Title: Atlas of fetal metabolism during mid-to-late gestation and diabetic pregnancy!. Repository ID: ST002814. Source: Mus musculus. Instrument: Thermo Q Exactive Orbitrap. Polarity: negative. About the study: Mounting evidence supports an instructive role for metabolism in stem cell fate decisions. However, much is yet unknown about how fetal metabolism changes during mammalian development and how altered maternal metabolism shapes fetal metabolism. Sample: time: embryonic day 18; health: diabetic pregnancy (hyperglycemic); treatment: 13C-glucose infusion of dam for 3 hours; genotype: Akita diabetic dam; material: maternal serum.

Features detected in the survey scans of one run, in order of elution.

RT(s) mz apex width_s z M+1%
103 167.106 2.9e5 19 - -
103 281.199 2.8e5 22 - -
103 85.028 2.7e5 34 - -
103 307.274 2.6e5 33 - -
103 209.153 1.7e5 14 - -
103 340.284 1.6e5 25 - -
106 326.232 5.5e5 22 - -
106 480.308 5.1e5 25 - -
106 169.085 3.1e5 19 - -
106 270.116 2.5e5 14 - -
106 184.133 2.2e5 14 - -
106 199.133 2.1e5 28 - -
106 429.117 2.0e5 22 - -
106 429.192 1.9e5 17 - -
109 279.123 4.6e5 14 - -
109 433.149 4.4e5 22 - -
109 185.117 3.9e5 22 - -
109 201.021 3.4e5 22 - -
109 113.059 3.3e5 25 - -
109 119.048 2.9e5 17 - -
109 433.234 2.4e5 22 - -
109 324.217 2.3e5 17 - -
109 151.038 2.2e5 34 - -
109 476.276 2.1e5 22 - -
109 542.307 2.1e5 11 - -
109 299.185 2.1e5 14 - -
109 237.112 1.5e5 14 - -
111 99.044 5.5e5 17 - -
111 389.195 5.1e5 14 - -
111 309.206 3.3e5 14 - -
111 437.265 3.2e5 22 - -
111 183.101 3.2e5 22 - -
111 554.307 2.9e5 17 - -
111 198.112 2.8e5 17 - -
111 159.137 2.4e5 11 - -
111 143.070 2.2e5 23 - -
111 435.250 2.0e5 28 - -
114 156.026 5.5e5 11 - -
114 285.206 3.5e5 28 - -
114 188.005 3.2e5 14 - -
114 453.279 3.1e5 22 - -
114 445.113 2.7e5 17 - -
114 79.955 2.4e5 25 - -
114 241.107 2.4e5 14 - -
114 549.213 2.1e5 14 - -
114 173.117 2.0e5 23 - -
114 344.243 1.9e5 11 - -
114 139.075 1.5e5 20 - -
117 347.221 5.0e5 14 - -
117 331.190 4.8e5 11 - -
117 375.180 4.7e5 14 - -
117 171.101 4.6e5 20 - -
117 226.144 4.1e5 22 - -
117 127.075 4.0e5 11 - -
117 145.122 3.9e5 14 - -
117 225.112 2.5e5 17 - -
117 297.169 2.4e5 17 - -
117 215.091 2.3e5 11 - -
117 185.080 2.2e5 22 - -
117 211.096 2.2e5 23 - -
117 293.175 2.1e5 14 - -
117 187.096 2.1e5 20 - -
117 201.112 1.9e5 65 - -
117 175.096 1.7e5 14 - -
117 238.127 1.7e5 20 - -
117 271.154 1.2e5 17 - -
120 283.117 5.7e5 14 - -
120 267.159 5.4e5 11 - -
120 380.255 4.6e5 8 - -
120 255.159 4.0e5 20 - -
120 157.085 3.4e5 22 - -
120 423.273 3.4e5 11 - -
120 242.139 3.3e5 17 - -
120 227.128 2.7e5 25 - -
120 241.143 2.5e5 28 - -
120 285.133 2.3e5 17 - -
120 219.988 1.9e5 11 - -
120 763.556 1.2e5 20 - -
122 187.033 3.1e5 17 - -
125 165.054 4.0e5 35 - -
125 203.001 2.9e5 20 - -
125 171.011 2.2e5 24 - -
125 220.063 1.4e5 30 - -
125 144.044 1.3e5 54 - -
125 137.023 1.3e5 27 - -
125 113.023 9.9e4 55 - -
128 249.087 4.6e5 42 - -
128 187.075 1.0e5 24 - -
131 188.091 3.4e5 87 1 18
131 172.930 2.4e5 15 - -
131 172.966 2.3e5 18 - -
131 93.033 2.3e5 24 - -
131 103.075 1.5e5 27 - -
131 173.049 1.4e5 24 - -
131 353.008 1.3e5 15 - -
131 665.299 1.2e5 18 - -
131 199.107 1.1e5 30 - -
131 206.021 1.0e5 24 - -
131 115.002 1.0e5 70 - -
131 367.024 9.9e4 21 - -
131 132.073 8.2e4 36 - -
131 535.198 6.0e4 12 - -
134 172.996 1.2e5 21 - -
134 243.022 1.1e5 21 - -
134 171.112 7.0e4 27 - -
134 337.201 5.8e4 46 - -
137 206.138 1.6e5 39 - -
137 200.037 1.1e5 33 - -
137 417.117 1.0e5 58 - -
137 139.005 8.9e4 27 - -
137 171.055 7.2e4 33 - -
140 188.034 3.4e5 46 - -
140 127.050 6.5e4 27 - -
140 240.032 3.6e4 21 - -
143 121.028 5.6e5 46 1 8
143 173.985 1.3e5 27 - -
143 183.027 1.3e5 30 - -
143 182.954 9.5e4 30 - -
143 275.103 8.2e4 46 - -
143 217.071 4.7e4 34 - -
143 249.148 3.8e4 43 - -
143 259.118 3.0e4 24 - -
146 241.082 3.5e5 34 1 13
146 133.085 2.1e5 34 - -
146 182.991 1.3e5 33 - -
146 429.095 1.1e5 15 - -
146 138.018 1.1e5 56 - -
146 183.030 1.1e5 33 - -
146 361.044 8.1e4 56 - -
146 247.027 5.3e4 24 - -
146 213.076 5.0e4 40 - -
146 187.060 4.5e4 137 - -
146 74.023 3.4e4 40 - -
149 186.076 1.6e5 56 - -
149 415.080 1.3e5 24 - -
149 99.007 7.6e4 55 - -
149 105.988 6.5e4 18 - -
149 174.021 4.2e4 37 - -
149 145.068 2.9e4 34 - -
152 217.016 5.2e5 28 - -
152 176.037 4.3e5 43 - -
152 121.039 4.1e5 31 - -
152 263.058 2.1e5 50 - -
152 98.954 1.1e5 25 - -
152 229.118 1.1e5 56 - -
152 182.954 1.0e5 41 - -
152 381.227 9.6e4 64 - -
152 165.021 9.1e4 37 - -
152 277.059 7.4e4 21 - -
152 304.077 7.4e4 21 - -
152 98.023 7.3e4 273 - -
152 173.044 5.6e4 150 - -
152 443.154 3.7e4 21 - -
155 188.070 5.1e5 44 1 12
155 242.982 1.6e5 47 - -
155 146.027 1.4e5 47 - -
155 337.037 8.5e4 40 - -
155 295.129 3.1e4 53 - -
155 117.068 3.0e4 41 - -
159 144.065 3.2e5 53 - -
159 280.319 5.9e4 22 - -
159 131.033 5.4e4 94 - -
159 189.037 3.3e4 28 - -
159 321.146 3.1e4 19 - -
159 127.013 2.7e4 31 - -
159 347.185 2.6e4 16 - -
161 134.046 1.4e5 37 - -
161 184.951 3.6e4 98 - -
161 211.036 3.4e4 44 - -
161 184.953 3.1e4 44 - -
161 117.088 2.5e4 22 - -
165 305.009 7.5e4 16 - -
165 280.311 4.3e4 22 - -
165 383.075 2.5e4 22 - -
165 404.191 2.3e4 28 - -
168 367.080 4.3e5 22 1 14
168 96.958 2.1e5 35 - -
168 336.078 1.1e5 28 - -
168 127.038 6.9e4 77 - -
168 125.989 5.9e4 32 - -
168 164.982 5.7e4 35 - -
168 182.929 4.4e4 43 - -
168 355.116 4.0e4 28 - -
168 199.017 4.0e4 28 - -
168 339.216 2.7e4 25 - -
168 184.968 2.1e4 54 - -
168 117.020 2.0e4 13 - -
171 142.049 4.7e5 50 1 8
171 85.028 4.0e5 47 - -
171 283.081 2.5e5 54 - -
171 113.034 1.9e5 35 - -
171 231.076 1.8e5 47 1 15
171 188.001 1.5e5 32 - -
171 177.021 1.4e5 41 - -
171 191.081 9.9e4 47 - -
171 144.011 5.9e4 50 - -
171 124.995 5.7e4 32 - -
171 124.986 5.1e4 22 - -
171 272.971 4.9e4 22 - -
171 100.021 4.6e4 47 - -
